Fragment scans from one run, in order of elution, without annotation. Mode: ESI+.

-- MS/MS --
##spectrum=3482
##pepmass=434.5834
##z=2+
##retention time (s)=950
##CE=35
127.108 <2>
145.015 <9>
162.974 <2>
287.160 <7>
289.048 <1>
332.997 <5>
353.530 <9>
378.203 <2>
379.118 <9>
413.890 <15>
415.834 <1>
449.145 <10>
502.562 <11>
503.180 <26>
543.991 <2>
662.940 <2>
664.936 <100>
705.870 <3>

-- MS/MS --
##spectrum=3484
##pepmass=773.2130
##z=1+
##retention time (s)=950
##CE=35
287.124 <12>
449.048 <24>
593.292 <1>
611.024 <100>

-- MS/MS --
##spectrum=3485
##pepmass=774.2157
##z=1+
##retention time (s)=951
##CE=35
287.170 <11>
288.122 <7>
449.042 <23>
450.112 <12>
462.189 <2>
491.091 <2>
546.020 <2>
553.238 <2>
559.299 <2>
594.168 <2>
606.221 <2>
610.985 <41>
612.076 <100>
628.973 <2>
640.393 <2>
692.844 <3>
761.974 <3>
762.932 <3>

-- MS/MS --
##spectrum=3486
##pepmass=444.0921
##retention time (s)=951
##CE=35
188.172 <1>
211.071 <2>
251.126 <57>
314.946 <100>
362.033 <1>
369.103 <4>
380.183 <48>
426.111 <2>

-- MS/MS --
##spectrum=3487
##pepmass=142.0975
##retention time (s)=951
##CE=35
97.980 <100>
114.078 <7>
124.076 <2>
132.863 <2>

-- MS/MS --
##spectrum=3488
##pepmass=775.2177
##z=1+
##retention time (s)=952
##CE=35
289.241 <5>
299.713 <5>
354.348 <5>
449.204 <13>
450.193 <24>
451.058 <15>
493.213 <5>
551.451 <5>
555.391 <4>
595.174 <4>
611.374 <31>
612.141 <33>
613.191 <100>
645.267 <6>
701.894 <11>
712.278 <3>
752.860 <4>
754.917 <3>

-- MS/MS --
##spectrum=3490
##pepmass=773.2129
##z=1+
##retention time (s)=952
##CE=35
287.132 <11>
449.143 <19>
593.268 <1>
606.955 <1>
611.008 <100>
754.760 <1>

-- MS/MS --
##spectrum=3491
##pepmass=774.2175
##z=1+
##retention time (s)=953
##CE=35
287.321 <12>
288.191 <11>
384.349 <2>
449.144 <16>
450.136 <21>
474.978 <1>
514.006 <1>
521.737 <3>
558.793 <5>
593.070 <4>
594.194 <2>
607.838 <4>
611.131 <56>
612.130 <100>
628.803 <2>
660.015 <2>
729.112 <1>
751.005 <2>

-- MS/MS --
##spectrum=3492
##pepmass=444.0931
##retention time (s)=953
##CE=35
211.046 <1>
251.062 <61>
314.929 <100>
369.023 <4>
380.034 <48>
426.070 <3>

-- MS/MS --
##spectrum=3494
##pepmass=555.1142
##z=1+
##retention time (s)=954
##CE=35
211.100 <3>
304.065 <1>
322.076 <7>
332.073 <5>
407.003 <5>
408.064 <1>
425.051 <100>
426.061 <13>
479.005 <13>
480.021 <3>
536.087 <1>

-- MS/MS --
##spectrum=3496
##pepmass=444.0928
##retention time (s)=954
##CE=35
211.108 <2>
251.050 <65>
314.918 <100>
369.100 <4>
380.089 <51>
426.120 <4>

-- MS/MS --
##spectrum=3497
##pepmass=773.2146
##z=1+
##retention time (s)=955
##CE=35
287.076 <7>
449.144 <27>
558.398 <1>
606.908 <1>
611.029 <100>
717.453 <1>
760.762 <2>

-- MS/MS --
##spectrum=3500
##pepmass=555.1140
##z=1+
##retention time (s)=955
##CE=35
211.025 <3>
304.027 <2>
322.116 <6>
332.025 <5>
333.043 <1>
407.017 <6>
408.171 <1>
425.052 <100>
426.060 <18>
478.998 <14>
480.033 <4>
536.087 <1>
537.111 <1>

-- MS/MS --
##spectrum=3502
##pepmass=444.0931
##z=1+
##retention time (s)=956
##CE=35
211.035 <2>
251.059 <57>
314.970 <100>
369.038 <4>
370.133 <1>
380.115 <48>
425.719 <2>
426.320 <1>

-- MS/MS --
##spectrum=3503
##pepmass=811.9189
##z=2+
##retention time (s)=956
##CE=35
666.318 <12>
680.254 <51>
681.043 <21>
722.817 <13>
723.559 <6>
728.150 <6>
736.793 <100>
737.427 <32>
738.043 <9>
788.411 <19>
789.166 <9>
793.735 <9>
802.193 <10>
1066.519 <7>
1164.624 <9>
1165.607 <18>
1166.590 <6>
1222.517 <8>

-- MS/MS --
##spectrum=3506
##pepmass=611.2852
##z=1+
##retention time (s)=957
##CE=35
195.231 <13>
196.213 <5>
236.159 <4>
365.191 <5>
366.261 <12>
368.284 <8>
369.218 <12>
397.222 <44>
398.229 <97>
399.250 <22>
436.179 <10>
437.229 <18>
448.195 <38>
449.245 <100>
450.227 <24>
578.275 <33>
579.349 <11>
593.221 <5>

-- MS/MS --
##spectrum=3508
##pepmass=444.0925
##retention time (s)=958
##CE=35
211.101 <2>
251.117 <57>
314.970 <100>
369.071 <4>
380.093 <50>
401.997 <1>
425.417 <1>
426.067 <4>

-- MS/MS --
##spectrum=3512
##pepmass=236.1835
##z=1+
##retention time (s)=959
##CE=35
87.116 <46>
151.069 <8>
166.178 <100>

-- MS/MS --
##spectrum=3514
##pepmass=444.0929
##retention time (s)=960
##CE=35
211.049 <2>
251.080 <64>
306.196 <1>
314.933 <100>
369.131 <3>
380.139 <51>
402.120 <1>
425.409 <1>
426.045 <4>

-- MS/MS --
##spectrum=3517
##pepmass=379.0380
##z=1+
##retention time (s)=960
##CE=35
309.998 <33>
310.962 <100>
361.090 <1>

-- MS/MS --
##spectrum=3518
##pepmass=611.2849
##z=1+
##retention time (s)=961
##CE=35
195.177 <14>
196.196 <6>
236.147 <5>
365.308 <7>
366.228 <11>
368.184 <5>
369.329 <13>
397.236 <43>
398.235 <100>
399.193 <19>
436.206 <7>
437.151 <12>
448.155 <41>
449.229 <100>
450.248 <20>
578.221 <33>
579.311 <7>
593.320 <5>

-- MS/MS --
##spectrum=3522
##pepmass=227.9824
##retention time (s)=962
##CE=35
96.976 <2>
109.886 <2>
113.977 <46>
130.099 <2>
156.047 <4>
166.140 <6>
168.006 <3>
180.028 <4>
182.000 <11>
184.111 <9>
186.959 <100>
200.171 <4>
204.896 <5>
206.876 <7>
207.774 <2>
210.062 <18>
211.232 <4>
213.198 <3>

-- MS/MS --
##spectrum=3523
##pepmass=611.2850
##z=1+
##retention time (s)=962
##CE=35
195.066 <16>
196.115 <7>
236.147 <5>
365.232 <6>
366.187 <14>
368.178 <7>
369.189 <11>
397.223 <44>
398.226 <100>
399.249 <23>
436.320 <7>
437.238 <11>
448.168 <43>
449.193 <99>
450.171 <24>
578.275 <30>
579.254 <11>
593.268 <6>

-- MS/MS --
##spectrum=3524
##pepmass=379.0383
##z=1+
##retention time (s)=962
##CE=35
310.012 <32>
311.000 <100>
361.054 <2>

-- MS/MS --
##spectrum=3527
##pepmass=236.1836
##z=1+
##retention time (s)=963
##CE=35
151.147 <7>
166.126 <100>
190.012 <2>
195.036 <1>
218.107 <1>
221.189 <3>

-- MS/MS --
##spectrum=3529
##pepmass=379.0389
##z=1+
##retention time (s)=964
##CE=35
310.036 <32>
310.998 <100>
361.034 <2>

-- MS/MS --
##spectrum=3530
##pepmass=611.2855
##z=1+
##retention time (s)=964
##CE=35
195.109 <13>
196.162 <6>
236.119 <6>
237.188 <5>
365.211 <6>
366.216 <12>
368.219 <5>
369.207 <10>
397.206 <44>
398.212 <96>
399.303 <16>
436.194 <7>
437.130 <14>
448.139 <40>
449.164 <100>
450.323 <17>
578.211 <34>
579.205 <9>

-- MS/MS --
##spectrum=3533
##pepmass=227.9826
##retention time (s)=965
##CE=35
113.993 <32>
135.072 <2>
138.143 <5>
155.945 <3>
159.028 <3>
164.977 <4>
165.938 <3>
180.072 <7>
184.085 <10>
185.091 <2>
186.980 <100>
199.107 <3>
200.113 <6>
204.991 <12>
209.131 <10>
210.114 <23>
211.237 <9>
219.265 <4>

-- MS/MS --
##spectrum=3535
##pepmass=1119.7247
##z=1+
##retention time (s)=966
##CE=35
485.446 <67>
795.379 <33>
932.806 <30>
956.854 <100>

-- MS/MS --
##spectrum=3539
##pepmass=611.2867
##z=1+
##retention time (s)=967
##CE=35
195.159 <13>
196.114 <8>
236.106 <6>
366.259 <11>
367.239 <4>
368.130 <5>
369.197 <10>
397.192 <41>
398.218 <100>
399.283 <19>
436.201 <7>
437.253 <13>
448.168 <38>
449.179 <99>
450.270 <21>
578.292 <28>
579.293 <9>
593.286 <5>

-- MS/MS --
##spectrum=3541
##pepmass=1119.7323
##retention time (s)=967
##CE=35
501.450 <100>
854.491 <89>

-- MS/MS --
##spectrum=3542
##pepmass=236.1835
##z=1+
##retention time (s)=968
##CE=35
151.174 <12>
166.073 <100>
218.051 <2>
221.174 <4>

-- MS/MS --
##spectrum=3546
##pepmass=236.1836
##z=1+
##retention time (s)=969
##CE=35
87.115 <44>
151.079 <10>
166.078 <100>
208.037 <1>
221.220 <4>

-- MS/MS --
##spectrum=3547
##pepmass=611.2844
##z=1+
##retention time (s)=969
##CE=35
195.143 <13>
196.170 <6>
237.151 <5>
365.171 <7>
366.291 <10>
368.238 <7>
369.269 <10>
397.257 <39>
398.273 <90>
399.266 <14>
436.221 <6>
437.177 <13>
448.243 <42>
449.233 <100>
450.284 <22>
578.183 <30>
579.352 <9>
593.233 <5>

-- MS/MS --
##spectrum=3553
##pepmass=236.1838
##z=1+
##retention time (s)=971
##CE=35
151.059 <8>
166.125 <100>
208.087 <1>
221.158 <3>

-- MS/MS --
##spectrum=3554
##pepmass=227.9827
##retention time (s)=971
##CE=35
88.123 <4>
102.066 <4>
109.047 <5>
114.050 <5>
133.083 <3>
156.076 <6>
166.077 <8>
182.118 <8>
183.200 <3>
184.108 <4>
185.165 <4>
186.982 <100>
196.039 <3>
200.097 <7>
205.047 <5>
209.252 <13>
210.195 <18>
212.068 <4>

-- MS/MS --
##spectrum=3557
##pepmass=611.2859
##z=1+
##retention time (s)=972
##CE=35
195.102 <13>
196.170 <6>
236.089 <5>
365.254 <6>
366.216 <11>
367.314 <5>
368.199 <5>
369.213 <9>
397.264 <46>
398.230 <87>
399.268 <18>
436.276 <7>
437.252 <13>
448.197 <40>
449.207 <100>
450.264 <17>
578.307 <30>
579.385 <9>

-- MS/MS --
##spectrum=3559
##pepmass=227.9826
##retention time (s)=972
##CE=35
113.936 <2>
165.201 <4>
166.148 <2>
169.207 <2>
172.091 <2>
180.052 <4>
182.017 <7>
183.086 <3>
184.026 <4>
186.958 <100>
191.224 <6>
196.159 <3>
197.097 <2>
200.025 <2>
207.143 <7>
209.072 <8>
210.112 <12>
219.119 <4>

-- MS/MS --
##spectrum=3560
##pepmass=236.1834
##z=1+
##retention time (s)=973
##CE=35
87.114 <55>
151.017 <10>
166.102 <100>
221.119 <5>

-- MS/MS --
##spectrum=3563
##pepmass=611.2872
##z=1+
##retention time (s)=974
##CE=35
195.083 <14>
196.208 <7>
236.238 <6>
365.215 <6>
366.215 <12>
368.200 <5>
369.268 <11>
397.248 <50>
398.230 <98>
399.299 <13>
436.316 <8>
437.168 <14>
448.215 <41>
449.173 <100>
450.227 <14>
578.292 <31>
579.356 <7>
593.243 <5>

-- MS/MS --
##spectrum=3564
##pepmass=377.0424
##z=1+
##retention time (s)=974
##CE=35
308.026 <33>
309.055 <100>
359.183 <1>

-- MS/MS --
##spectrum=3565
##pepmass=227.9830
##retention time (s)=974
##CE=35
108.875 <5>
121.068 <4>
135.137 <7>
165.100 <7>
167.179 <3>
172.065 <4>
179.929 <9>
182.126 <19>
184.175 <6>
187.055 <100>
200.130 <9>
207.835 <4>
209.129 <17>
210.055 <35>
211.113 <6>
213.180 <4>
219.081 <5>
219.922 <4>

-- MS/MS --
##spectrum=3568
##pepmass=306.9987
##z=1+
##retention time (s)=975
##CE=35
261.200 <1>
265.886 <100>

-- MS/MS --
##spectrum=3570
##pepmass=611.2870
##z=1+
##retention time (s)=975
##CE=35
195.111 <15>
196.138 <8>
236.176 <5>
366.228 <12>
368.218 <8>
369.223 <9>
397.248 <42>
398.219 <100>
399.233 <27>
436.217 <7>
437.204 <12>
438.308 <5>
448.231 <43>
449.244 <98>
450.252 <23>
578.258 <31>
579.340 <14>
593.245 <5>

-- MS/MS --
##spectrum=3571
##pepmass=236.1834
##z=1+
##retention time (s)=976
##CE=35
86.092 <88>
87.094 <53>
151.073 <9>
166.185 <100>
180.037 <1>
221.083 <3>

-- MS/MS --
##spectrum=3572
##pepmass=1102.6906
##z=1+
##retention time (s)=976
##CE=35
339.140 <4>
485.284 <5>
486.210 <20>
487.364 <5>
505.261 <4>
607.232 <7>
647.319 <14>
648.387 <23>
665.298 <66>
666.286 <100>
746.287 <7>
892.455 <10>
893.293 <6>
971.436 <8>
1043.884 <4>
1044.571 <17>
1074.385 <5>
1084.565 <35>

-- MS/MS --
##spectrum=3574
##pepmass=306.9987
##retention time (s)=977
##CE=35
261.091 <2>
265.908 <100>
283.423 <7>

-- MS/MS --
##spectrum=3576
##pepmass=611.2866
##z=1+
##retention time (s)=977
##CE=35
195.063 <12>
196.086 <6>
236.079 <6>
365.187 <6>
366.208 <11>
368.162 <6>
369.179 <11>
397.211 <45>
398.213 <100>
399.256 <15>
436.179 <6>
437.149 <12>
448.200 <42>
449.195 <99>
450.182 <19>
578.241 <33>
579.301 <7>
593.241 <4>

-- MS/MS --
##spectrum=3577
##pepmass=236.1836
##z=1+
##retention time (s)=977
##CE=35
87.122 <50>
151.047 <8>
166.174 <100>
218.046 <1>
221.183 <3>

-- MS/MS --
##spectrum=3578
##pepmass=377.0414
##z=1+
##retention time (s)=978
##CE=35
307.919 <29>
308.912 <100>
358.877 <1>

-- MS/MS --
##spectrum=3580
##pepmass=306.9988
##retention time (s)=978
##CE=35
261.142 <2>
265.864 <100>
283.486 <6>

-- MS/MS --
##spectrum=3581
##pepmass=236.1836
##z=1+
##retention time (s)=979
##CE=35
86.118 <91>
107.148 <1>
151.093 <9>
166.061 <100>
194.956 <1>
218.082 <1>
221.085 <4>

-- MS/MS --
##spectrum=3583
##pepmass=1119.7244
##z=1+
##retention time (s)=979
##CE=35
631.405 <45>
676.219 <100>
775.999 <55>
887.819 <11>
1075.325 <83>

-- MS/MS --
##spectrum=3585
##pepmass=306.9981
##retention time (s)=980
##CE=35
261.085 <2>
265.876 <100>

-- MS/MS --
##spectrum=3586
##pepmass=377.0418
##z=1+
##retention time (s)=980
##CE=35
307.951 <29>
308.984 <100>
331.055 <2>
332.999 <2>

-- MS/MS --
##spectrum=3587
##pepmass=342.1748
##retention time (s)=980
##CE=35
117.083 <30>
162.922 <100>
178.076 <2>
180.040 <3>
226.275 <14>
229.141 <3>
268.302 <3>
273.955 <27>
296.061 <5>
297.230 <5>
301.024 <6>
309.863 <4>
314.255 <5>
324.201 <71>
324.921 <67>
325.964 <12>
327.127 <11>
332.750 <4>

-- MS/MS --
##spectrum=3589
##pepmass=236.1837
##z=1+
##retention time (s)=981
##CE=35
86.117 <92>
151.105 <10>
166.120 <100>
207.964 <1>
221.086 <3>

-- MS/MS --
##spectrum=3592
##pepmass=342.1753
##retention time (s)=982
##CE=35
117.119 <29>
162.977 <100>
180.171 <2>
271.315 <1>
274.024 <13>
295.893 <1>
306.692 <1>
323.052 <5>
323.728 <5>
326.238 <3>
327.040 <3>

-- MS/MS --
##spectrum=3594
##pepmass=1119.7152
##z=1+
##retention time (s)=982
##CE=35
842.986 <64>
1062.375 <100>
1101.950 <34>

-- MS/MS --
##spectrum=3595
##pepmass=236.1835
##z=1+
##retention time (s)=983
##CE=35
151.137 <8>
166.151 <100>
221.154 <4>

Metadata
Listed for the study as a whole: Allium tuberosum, Allium fistulosum x Allium tuberosum, Allium fistulosum, blank sample
MS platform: LTQ-FT (Thermo Fisher Scientific)
Run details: organism: Allium fistulosum; cultivar: Nissatonegi; tissue: leaf
Title: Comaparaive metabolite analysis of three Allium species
